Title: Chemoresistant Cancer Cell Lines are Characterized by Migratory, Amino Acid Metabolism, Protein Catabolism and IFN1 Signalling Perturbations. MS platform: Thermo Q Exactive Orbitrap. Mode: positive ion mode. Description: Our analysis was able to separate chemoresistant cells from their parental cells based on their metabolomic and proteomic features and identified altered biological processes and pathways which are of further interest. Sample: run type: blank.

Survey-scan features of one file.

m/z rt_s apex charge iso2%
129.958 8 4.0e5 - -
227.677 9 4.8e5 - -
277.229 10 6.0e5 - -
597.640 11 6.8e5 - -
147.029 11 6.4e5 - -
239.139 14 5.1e5 - -
250.119 15 4.7e5 - -
144.934 16 1.2e6 - -
501.715 16 5.5e5 - -
331.724 16 4.7e5 - -
146.964 18 9.6e5 - -
233.939 18 8.1e5 - -
233.934 18 6.3e5 - -
698.544 18 5.2e5 - -
104.071 19 5.4e5 - -
145.007 20 1.0e6 - -
209.165 21 7.4e5 - -
144.958 21 7.3e5 - -
330.123 21 7.2e5 - -
463.682 21 5.5e5 - -
426.740 21 5.3e5 - -
246.876 22 8.4e5 - -
501.716 22 5.5e5 - -
421.055 22 5.2e5 - -
212.105 24 5.8e5 - -
130.159 25 5.5e5 - -
123.055 28 4.1e5 - -
702.496 28 7.3e5 - -
463.683 29 4.6e5 - -
316.284 29 4.0e5 - -
103.951 29 4.0e5 - -
374.237 30 4.7e5 - -
145.869 31 8.8e5 - -
224.128 31 6.2e5 - -
168.069 31 6.0e5 - -
420.746 32 6.5e5 - -
287.815 32 4.7e5 - -
279.159 32 4.5e5 - -
364.853 32 3.3e5 - -
114.091 33 5.5e5 - -
